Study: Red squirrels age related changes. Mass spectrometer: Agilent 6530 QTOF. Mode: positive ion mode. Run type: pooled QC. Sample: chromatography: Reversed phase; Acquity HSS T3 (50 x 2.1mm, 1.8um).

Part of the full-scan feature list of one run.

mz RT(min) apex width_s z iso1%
886.611 25.86 2.4e3 15 - -
964.533 25.86 2.4e3 12 1 70
825.612 25.86 2.3e3 6 - -
776.601 25.86 5.0e3 2 1 51
665.510 25.86 4.4e3 9 - -
799.635 25.86 4.3e3 2 - -
608.998 25.86 3.0e3 14 - -
780.582 25.87 9.1e3 7 1 51
868.559 25.87 6.6e3 11 - -
863.620 25.87 3.5e3 5 1 70
804.573 25.87 2.6e3 14 - -
820.618 25.88 1.3e4 8 1 57
842.602 25.88 8.3e3 7 1 59
884.607 25.88 3.9e3 6 1 65
799.649 25.89 4.9e3 2 - -
760.610 25.89 4.3e3 7 - -
831.681 25.90 2.8e3 3 - -
824.097 25.90 2.4e3 17 - -
800.591 25.91 5.3e3 3 - -
778.575 25.91 9.3e3 6 1 56
817.643 25.91 6.3e3 19 - -
645.310 25.91 2.4e3 6 1 45
853.655 25.91 2.4e3 4 - -
406.302 25.92 4.9e3 6 2 53
205.987 25.92 3.4e3 125 - -
806.575 25.92 3.2e3 19 - -
837.102 25.92 3.1e3 2 - -
185.109 25.92 2.7e3 15 - -
828.616 25.92 2.5e3 12 - -
797.636 25.93 6.1e3 7 - -
850.631 25.93 5.0e3 8 - -
575.504 25.94 3.0e3 5 1 40
185.990 25.95 3.2e3 7 - -
610.542 25.95 2.9e3 5 1 35
873.608 25.95 2.8e3 5 - -
826.629 25.96 9.9e3 16 - -
851.630 25.96 2.6e3 8 - -
827.631 25.98 5.6e3 18 1 46
834.604 25.98 5.4e3 14 - -
848.615 25.99 9.7e3 12 1 59
833.608 25.99 5.3e3 13 2 58
776.590 25.99 5.0e3 2 1 52
904.596 25.99 4.6e3 15 - -
916.559 25.99 3.2e3 18 - -
898.583 25.99 3.2e3 14 1 64
956.553 25.99 2.4e3 14 1 65
843.100 25.99 2.4e3 10 - -
619.295 26.00 1.1e4 24 1 44
434.780 26.00 2.4e3 15 - -
888.567 26.00 2.3e3 7 1 76
139.981 26.01 2.5e3 10 - -
365.199 26.01 2.6e3 7 - -
841.628 26.01 2.6e3 8 - -
438.793 26.03 8.6e3 6 2 58
918.565 26.03 5.4e3 8 1 60
849.109 26.03 4.0e3 8 1 32
665.512 26.08 1.3e4 8 1 46
821.634 26.08 7.9e3 17 - -
905.597 26.08 3.0e3 14 - -
647.326 26.09 8.0e3 9 - -
803.631 26.09 5.9e3 5 - -
419.304 26.09 3.0e3 11 - -
435.780 26.09 2.5e3 6 2 57
894.572 26.10 9.8e3 15 1 58
955.556 26.10 3.3e3 16 - -
534.393 26.10 3.2e3 9 1 37
804.612 26.10 2.4e3 5 - -
822.636 26.11 1.2e4 8 1 58
991.546 26.11 2.4e3 16 - -
844.619 26.11 9.7e3 7 1 66
648.328 26.11 3.8e3 8 1 33
147.954 26.11 3.2e3 117 - -
906.558 26.11 2.8e3 18 - -
908.537 26.11 2.3e3 17 1 65
852.637 26.12 2.3e3 5 1 65
990.544 26.13 3.6e3 15 - -
802.611 26.14 9.0e3 3 - -
214.987 26.14 3.0e3 144 - -
409.772 26.14 2.7e3 6 - -
780.586 26.15 1.3e4 7 1 54
806.637 26.15 6.1e3 6 1 64
864.644 26.16 4.6e3 10 1 64
886.628 26.16 3.9e3 7 1 58
648.589 26.16 2.3e3 7 1 45
820.618 26.16 1.3e4 11 - -
139.983 26.16 2.8e3 46 - -
418.796 26.17 2.9e3 11 - -
848.640 26.17 2.5e3 9 - -
784.602 26.17 2.4e3 5 - -
594.582 26.19 9.1e3 5 1 49
756.591 26.20 1.4e4 7 1 48
778.572 26.20 6.1e3 7 1 52
576.572 26.20 5.8e3 5 1 43
758.578 26.20 3.7e3 32 1 42
397.774 26.20 3.4e3 6 2 47
699.471 26.20 3.0e3 6 - -
185.111 26.20 2.6e3 3 - -
828.639 26.20 2.5e3 4 - -
664.589 26.21 1.2e4 7 1 54
650.572 26.21 4.5e3 6 1 50
329.243 26.21 7.6e3 6 2 39
619.529 26.21 4.9e3 6 1 49
748.621 26.22 1.0e4 6 1 47
657.486 26.22 3.5e3 7 1 46
290.926 26.22 2.8e3 20 - -
714.452 26.22 2.6e3 7 - -
770.603 26.23 7.7e3 7 1 45
772.618 26.23 6.9e3 10 1 51
794.605 26.23 4.6e3 11 1 54
768.579 26.23 2.3e3 7 1 57
799.666 26.24 1.4e4 25 1 54
569.368 26.24 9.9e3 6 1 36
691.528 26.24 6.2e3 6 1 48
182.970 26.26 7.1e3 64 - -
813.661 26.26 2.5e3 9 - -
419.308 26.26 2.5e3 8 - -
789.622 26.26 2.4e3 9 - -
730.574 26.27 1.2e4 6 1 54
752.556 26.27 5.0e3 8 1 47
781.585 26.27 3.0e3 7 - -
384.764 26.27 2.9e3 6 2 52
128.984 26.27 2.7e3 15 - -
144.065 26.27 2.4e3 10 - -
824.618 26.28 1.4e4 8 1 54
653.480 26.28 1.1e4 5 1 48
832.646 26.28 6.1e3 6 1 57
834.620 26.28 2.3e3 7 - -
420.792 26.29 4.1e3 9 2 61
840.647 26.30 6.5e3 16 1 65
122.978 26.30 2.7e3 239 - -
290.929 26.32 2.9e3 23 - -
744.588 26.32 2.3e3 7 1 46
825.643 26.33 4.0e3 2 - -
665.518 26.35 3.1e3 5 1 52
412.781 26.35 2.8e3 10 - -
907.772 26.36 1.1e4 19 - -
820.640 26.36 2.6e3 5 - -
272.948 26.37 3.0e3 10 - -
825.662 26.37 2.4e3 3 - -
185.109 26.39 2.9e3 34 - -
629.512 26.40 3.0e3 8 1 54
881.754 26.40 2.6e3 18 - -
128.980 26.40 2.4e3 6 - -
908.775 26.41 6.9e3 19 1 47
689.569 26.41 3.7e3 10 - -
188.979 26.44 2.9e3 92 - -
406.795 26.45 5.4e3 8 2 52
832.595 26.45 2.5e3 6 - -
810.132 26.46 2.7e3 4 - -
863.629 26.46 3.9e3 13 - -
414.312 26.46 3.7e3 8 - -
442.811 26.46 3.2e3 9 - -
422.297 26.47 3.1e3 7 - -
824.646 26.48 6.2e3 8 1 61
605.315 26.48 4.7e3 7 1 47
806.606 26.48 2.9e3 5 1 65
871.613 26.48 2.5e3 8 - -
754.572 26.49 7.8e3 7 1 43
846.632 26.49 6.5e3 8 1 67
862.627 26.49 6.4e3 13 - -
864.630 26.49 3.7e3 11 - -
886.616 26.49 2.4e3 4 1 72
882.589 26.50 6.5e3 7 1 67
867.608 26.50 4.7e3 8 1 72
385.772 26.50 4.2e3 7 2 45
804.586 26.51 3.2e3 11 - -
128.982 26.51 2.6e3 8 - -
591.496 26.52 6.0e3 7 1 45
782.597 26.52 5.5e3 4 1 61
909.575 26.52 2.8e3 7 - -
185.106 26.54 2.6e3 9 - -
832.619 26.55 2.6e3 8 - -
995.651 26.56 2.8e3 7 1 75
780.580 26.56 3.2e3 5 1 53
629.514 26.56 2.7e3 7 - -
139.981 26.56 2.4e3 8 - -
642.554 26.57 2.6e3 6 - -
414.794 26.58 5.0e3 8 2 44
641.511 26.58 4.1e3 8 - -
619.296 26.59 3.0e3 10 1 45
128.985 26.59 2.8e3 8 - -
427.321 26.61 3.5e3 8 - -
870.594 26.61 3.2e3 13 1 71
874.628 26.61 3.1e3 8 - -
434.304 26.61 2.7e3 11 2 52
935.588 26.61 2.4e3 8 1 73
908.604 26.61 5.6e3 8 1 79
923.013 26.61 2.6e3 153 - -
435.305 26.62 5.5e3 8 2 52
139.983 26.62 2.7e3 19 - -
810.618 26.63 5.3e3 8 - -
893.624 26.63 4.6e3 7 1 68
852.655 26.63 3.4e3 7 - -
903.648 26.63 3.0e3 7 1 58
838.658 26.63 2.9e3 10 - -
816.681 26.64 3.0e3 7 - -
436.304 26.64 2.8e3 9 2 48
875.677 26.64 2.6e3 7 1 57
691.529 26.65 1.4e4 7 1 47
897.638 26.65 2.4e3 6 - -
605.475 26.66 4.2e3 9 1 41
618.579 26.66 2.9e3 6 - -
668.533 26.67 5.0e3 9 - -
888.634 26.67 2.7e3 11 - -
715.588 26.67 2.4e3 14 - -
853.702 26.70 2.6e3 3 - -
667.527 26.71 1.3e4 13 - -
850.641 26.71 3.1e3 18 1 70
717.553 26.71 2.8e3 6 1 50
866.663 26.71 2.6e3 8 - -
756.590 26.71 2.5e3 8 - -
669.579 26.71 2.8e3 5 1 27
290.927 26.71 2.6e3 8 - -
909.780 26.72 2.7e3 73 - -
640.618 26.74 5.8e3 4 - -
799.680 26.74 3.9e3 9 - -
828.653 26.74 3.8e3 7 1 62
820.664 26.74 3.6e3 7 1 66
290.930 26.74 2.7e3 22 - -
843.673 26.75 2.5e3 20 - -
641.607 26.76 3.4e3 2 - -
612.557 26.77 3.8e3 6 1 51
577.520 26.78 6.1e3 5 1 48
317.243 26.79 3.7e3 6 2 45
641.597 26.80 2.7e3 3 - -
633.491 26.80 2.4e3 8 - -
817.652 26.81 8.3e3 13 - -
787.633 26.81 2.4e3 11 - -
840.646 26.82 5.0e3 10 - -
144.974 26.83 2.3e3 9 - -
824.654 26.84 4.2e3 9 - -
838.633 26.85 9.5e3 13 1 53
818.654 26.85 3.2e3 14 1 40
630.580 26.86 7.9e3 8 1 48
305.018 26.86 2.8e3 8 - -
782.600 26.87 5.0e3 9 1 56
128.983 26.87 2.7e3 24 - -
427.801 26.89 5.4e3 14 2 59
836.664 26.89 3.8e3 9 - -
812.561 26.89 3.6e3 6 - -
182.972 26.91 5.9e3 7 - -
667.529 26.91 1.2e4 8 1 45
688.619 26.91 5.1e3 7 1 52
823.656 26.93 2.7e3 10 - -
182.971 26.95 6.4e3 98 - -
822.639 26.95 2.9e3 6 - -
398.778 26.95 2.4e3 8 - -
758.599 26.96 5.5e3 8 1 51
800.665 26.96 5.7e3 20 - -
631.497 26.97 3.1e3 7 1 50
788.599 26.97 2.4e3 11 - -
812.578 26.98 2.8e3 9 - -
850.678 26.99 2.3e3 12 - -
877.716 26.99 2.3e3 25 1 39
876.715 27.02 5.6e3 100 - -
158.012 27.02 2.4e3 53 - -
144.971 27.02 2.4e3 20 - -
789.674 27.03 3.2e3 6 - -
139.982 27.03 2.5e3 23 - -
881.758 27.03 2.5e3 9 1 65
182.972 27.04 5.6e3 10 - -
272.948 27.04 2.7e3 29 - -
601.341 27.06 3.0e3 6 1 49
758.223 27.08 3.3e3 7 1 78
763.181 27.08 2.5e3 7 - -
638.573 27.09 1.0e4 7 1 47
659.505 27.09 3.9e3 9 1 41
339.289 27.09 3.4e3 7 - -
330.250 27.10 8.3e3 7 2 46
603.535 27.11 1.2e4 7 1 46
652.587 27.11 3.1e3 8 1 42
666.605 27.12 1.0e4 7 - -
693.544 27.13 5.9e3 8 1 43
128.983 27.14 2.9e3 13 - -
185.109 27.17 2.9e3 24 - -
420.319 27.18 1.4e4 9 2 51
877.719 27.22 2.4e3 85 - -
827.703 27.31 4.2e3 24 1 60
866.664 27.32 1.1e4 9 1 57
888.647 27.32 6.1e3 9 1 64
452.810 27.34 4.9e3 8 2 62
185.110 27.37 3.0e3 7 - -
290.929 27.37 2.5e3 37 - -
139.982 27.42 2.7e3 110 - -
441.310 27.43 3.9e3 10 2 29
864.645 27.44 1.0e4 8 1 54
272.947 27.44 2.4e3 4 - -
440.809 27.46 6.6e3 10 1 17
834.678 27.47 7.7e3 8 1 55
654.639 27.47 2.6e3 9 - -
676.621 27.47 8.9e3 8 1 50
272.950 27.47 2.4e3 17 - -
602.368 27.49 3.0e3 10 2 75
610.352 27.50 4.2e3 10 2 68
631.528 27.53 3.5e3 7 1 43
669.544 27.54 1.3e4 9 1 48
604.604 27.57 6.0e3 7 1 48
622.614 27.58 1.1e4 7 1 47
671.559 27.60 3.3e3 8 - -
185.108 27.60 2.8e3 13 - -
305.020 27.62 2.4e3 7 - -
868.683 27.62 2.9e3 12 - -
139.984 27.63 2.5e3 4 - -
128.982 27.69 2.8e3 26 - -
144.971 27.71 2.3e3 6 - -
719.559 27.72 2.5e3 25 1 64
128.981 27.73 2.9e3 4 - -
185.111 27.74 3.0e3 18 - -
648.628 27.80 4.3e3 7 1 48
693.544 27.82 2.4e3 8 1 60
376.314 27.82 4.2e3 7 1 36
376.312 27.83 4.6e3 8 1 32
205.988 27.87 3.0e3 57 - -
128.983 27.87 2.8e3 20 - -
683.524 27.88 4.7e3 7 - -
684.532 27.91 2.3e3 8 1 43
305.019 27.93 2.5e3 9 - -
182.974 27.96 5.3e3 5 - -
272.949 27.97 2.3e3 27 - -
428.329 27.98 2.4e3 13 2 36
129.030 28.01 2.6e3 114 - -
633.508 28.02 3.2e3 10 - -
619.528 28.04 8.0e3 7 1 45
185.111 28.05 2.8e3 10 - -
824.681 28.07 6.0e3 49 - -
823.679 28.10 1.0e4 49 - -
900.710 28.10 2.6e3 13 - -
305.019 28.10 2.5e3 8 - -
144.971 28.13 2.3e3 22 - -
670.609 28.15 2.9e3 8 1 57
899.713 28.17 3.6e3 51 1 64
646.611 28.22 6.8e3 8 1 58
624.627 28.22 2.4e3 8 1 43
128.980 28.28 2.9e3 3 - -
633.507 28.31 1.4e4 9 1 44
856.690 28.31 2.4e3 9 - -
857.728 28.32 2.3e3 6 - -
691.641 28.34 4.3e3 8 - -
668.651 28.37 3.0e3 9 1 53
690.636 28.37 8.6e3 8 - -
290.929 28.41 2.7e3 33 - -
637.633 28.48 3.7e3 8 1 25
847.589 28.49 3.3e3 7 1 68
636.629 28.51 7.1e3 8 - -
618.619 28.52 3.9e3 9 - -
129.030 28.53 2.9e3 30 - -
290.927 28.53 2.8e3 9 - -
923.014 28.55 2.3e3 9 - -
844.681 28.59 3.0e3 12 - -
185.110 28.67 3.1e3 50 - -
305.019 28.72 2.4e3 11 - -
659.525 28.74 7.6e3 10 1 50
147.954 28.75 2.8e3 71 - -
671.560 28.82 7.6e3 10 1 49
290.927 28.84 2.3e3 26 - -
885.715 28.84 2.3e3 5 - -
673.583 28.85 2.7e3 14 - -
849.700 28.87 2.8e3 44 - -
829.712 28.92 2.7e3 18 1 58
205.988 28.93 2.9e3 31 - -
305.019 28.94 2.6e3 30 - -
147.955 29.00 2.5e3 17 - -
185.114 29.05 2.8e3 3 - -
214.987 29.17 2.7e3 84 - -
671.559 29.19 3.4e3 11 - -
895.712 29.20 2.6e3 15 1 45
894.697 29.22 3.9e3 15 - -
305.015 29.23 2.7e3 5 - -
660.626 29.27 2.6e3 9 - -
185.110 29.30 2.7e3 16 - -
685.540 29.31 3.6e3 20 1 47
144.973 29.31 2.6e3 4 - -
871.708 29.32 3.4e3 12 - -
892.681 29.33 3.1e3 16 - -
870.700 29.34 5.8e3 10 - -
182.971 29.35 5.7e3 7 - -
155.129 29.35 2.3e3 26 - -
454.824 29.36 3.0e3 12 1 29
139.981 29.38 2.5e3 13 - -
629.550 29.40 3.0e3 8 1 46
185.114 29.55 2.5e3 3 - -
632.635 29.59 5.6e3 10 1 55
139.982 29.59 2.3e3 5 - -
650.646 29.60 9.2e3 9 1 45
344.800 29.60 2.7e3 11 2 44
128.982 29.60 2.5e3 5 - -
185.109 29.65 2.6e3 11 - -
305.018 29.66 2.7e3 23 - -
290.928 29.66 2.3e3 41 - -
185.113 29.69 2.8e3 5 - -
185.113 29.86 2.8e3 8 - -
